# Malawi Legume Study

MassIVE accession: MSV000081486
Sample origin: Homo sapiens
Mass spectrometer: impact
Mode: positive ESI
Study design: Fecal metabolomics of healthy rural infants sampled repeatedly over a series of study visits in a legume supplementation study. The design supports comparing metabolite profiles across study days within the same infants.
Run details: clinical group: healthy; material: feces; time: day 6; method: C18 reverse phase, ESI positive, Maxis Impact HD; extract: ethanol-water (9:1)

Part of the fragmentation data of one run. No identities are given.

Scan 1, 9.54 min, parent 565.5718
282.2806 -> 1.00
565.5707 -> 0.98
310.3127 -> 0.91
311.3129 -> 0.31
226.9503 -> 0.29
299.3051 -> 0.24
283.2848 -> 0.23
327.3418 -> 0.19
309.3256 -> 0.19
90.9762 -> 0.14
281.3018 -> 0.12
158.9626 -> 0.12
430.9158 -> 0.07
294.9481 -> 0.06
300.3098 -> 0.06
328.3387 -> 0.06
362.9196 -> 0.06
562.3326 -> 0.05
281.2663 -> 0.05
300.2666 -> 0.05
563.3809 -> 0.04
358.9574 -> 0.04

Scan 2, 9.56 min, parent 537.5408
282.2793 -> 1.00
537.5395 -> 0.71
281.2953 -> 0.24
283.2821 -> 0.21
284.2993 -> 0.18
311.2934 -> 0.14
299.3099 -> 0.13
256.2688 -> 0.06
420.7953 -> 0.05
203.0496 -> 0.05
258.0062 -> 0.05
497.0235 -> 0.04
141.0749 -> 0.04
216.9228 -> 0.04
300.3129 -> 0.04
165.9470 -> 0.04
336.9274 -> 0.04
206.8906 -> 0.04
350.9980 -> 0.04
535.4838 -> 0.04
207.0020 -> 0.03
354.8585 -> 0.03

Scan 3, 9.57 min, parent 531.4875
531.4854 -> 1.00
226.9512 -> 0.55
158.9647 -> 0.18
90.9762 -> 0.14
392.9007 -> 0.04
226.9203 -> 0.04
251.1331 -> 0.03
529.4061 -> 0.03
269.0648 -> 0.03
346.7897 -> 0.03
394.9155 -> 0.03
162.0152 -> 0.02
269.9991 -> 0.02
333.3255 -> 0.02
190.9076 -> 0.02
326.9068 -> 0.02
414.9081 -> 0.02
444.4338 -> 0.02
472.0588 -> 0.02
511.9105 -> 0.02
527.4995 -> 0.02
191.9027 -> 0.02

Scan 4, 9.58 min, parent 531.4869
531.4865 -> 1.00
226.9510 -> 0.34
158.9639 -> 0.09
90.9764 -> 0.06
362.9294 -> 0.02
529.3220 -> 0.02
529.3777 -> 0.01
227.9118 -> 0.01
479.0000 -> 0.01
509.3329 -> 0.01
463.1843 -> 0.01
442.9292 -> 0.01
236.9830 -> 0.01
269.9576 -> 0.01
336.9258 -> 0.01
192.8989 -> 0.01
227.8761 -> 0.01

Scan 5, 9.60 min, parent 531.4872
531.4878 -> 1.00
226.9509 -> 0.23
90.9763 -> 0.07
158.9664 -> 0.06
227.9533 -> 0.01
174.9568 -> 0.01
163.0023 -> 0.01
362.9304 -> 0.01
258.9120 -> 0.01
283.2550 -> 0.01
528.5154 -> 0.01
120.9886 -> 0.01
529.4605 -> 0.01
326.9454 -> 0.01
337.1050 -> 0.01
352.7821 -> 0.01
413.3389 -> 0.01
489.8121 -> 0.01

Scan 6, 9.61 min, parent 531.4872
531.4879 -> 1.00
226.9515 -> 0.49
158.9638 -> 0.19
90.9766 -> 0.07
227.9553 -> 0.03
362.9302 -> 0.03
184.8891 -> 0.02
216.9241 -> 0.02
252.8755 -> 0.02
283.2617 -> 0.02
326.8730 -> 0.01

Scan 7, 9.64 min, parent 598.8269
226.9534 -> 1.00
90.9747 -> 0.28
158.9683 -> 0.28
596.3763 -> 0.26
226.9262 -> 0.21
294.9415 -> 0.17
362.9256 -> 0.17
430.9123 -> 0.15
596.6047 -> 0.12
327.8739 -> 0.10
324.8954 -> 0.09
582.5442 -> 0.08
252.8897 -> 0.07
265.9715 -> 0.07
132.9640 -> 0.07
190.0447 -> 0.07
293.2023 -> 0.07
363.9379 -> 0.07
157.1195 -> 0.06
200.9574 -> 0.06
268.8609 -> 0.06
526.9424 -> 0.06

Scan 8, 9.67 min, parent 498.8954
226.9536 -> 1.00
158.9650 -> 0.42
90.9784 -> 0.23
362.9315 -> 0.20
496.3228 -> 0.20
80.9491 -> 0.18
227.9617 -> 0.12
496.8323 -> 0.11
479.9742 -> 0.11
216.9205 -> 0.11
251.1140 -> 0.10
252.8787 -> 0.09
191.8990 -> 0.08
226.9097 -> 0.08
241.2766 -> 0.08
331.9620 -> 0.08
269.0937 -> 0.08
327.8721 -> 0.08
432.2492 -> 0.07
496.4020 -> 0.07
496.5482 -> 0.07
385.7903 -> 0.07

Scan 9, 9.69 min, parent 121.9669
121.9657 -> 1.00
93.0439 -> 0.08

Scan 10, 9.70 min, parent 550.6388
298.3477 -> 1.00
299.3462 -> 0.36
226.9562 -> 0.36
216.9210 -> 0.28
547.3474 -> 0.28
90.9751 -> 0.25
200.9539 -> 0.25
425.2225 -> 0.23
529.0710 -> 0.18
419.0059 -> 0.18
117.0906 -> 0.17
128.9571 -> 0.17
458.3864 -> 0.17
494.7727 -> 0.17
434.8614 -> 0.16
313.3301 -> 0.14
547.4019 -> 0.14
296.3270 -> 0.13
184.8921 -> 0.13
256.9693 -> 0.13
282.2894 -> 0.13
548.8054 -> 0.13

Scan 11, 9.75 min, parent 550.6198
298.3511 -> 1.00
226.9491 -> 0.96
216.9197 -> 0.85
219.0417 -> 0.52
357.2849 -> 0.52
547.3875 -> 0.50
548.6180 -> 0.46
296.3296 -> 0.40
548.9866 -> 0.36
507.3694 -> 0.35
527.1769 -> 0.35
175.9537 -> 0.30
298.2892 -> 0.30
511.0121 -> 0.30
413.0052 -> 0.29
415.0174 -> 0.29
543.6530 -> 0.29
546.8651 -> 0.29
216.0383 -> 0.28
311.2949 -> 0.28
177.0500 -> 0.25
205.0092 -> 0.25

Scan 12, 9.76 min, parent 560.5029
560.5111 -> 1.00
226.9498 -> 0.06
282.2802 -> 0.06
310.3093 -> 0.03
158.9649 -> 0.03
326.8752 -> 0.02
252.2820 -> 0.01
90.9745 -> 0.01
353.8039 -> 0.01
513.8768 -> 0.01
309.3172 -> 0.01
327.3135 -> 0.01
311.2802 -> 0.01
557.3394 -> 0.01
557.5026 -> 0.01
298.8459 -> 0.01
222.0341 -> 0.01
518.7182 -> 0.01
557.5462 -> 0.01
150.9816 -> 0.01
421.2553 -> 0.01
421.8749 -> 0.01
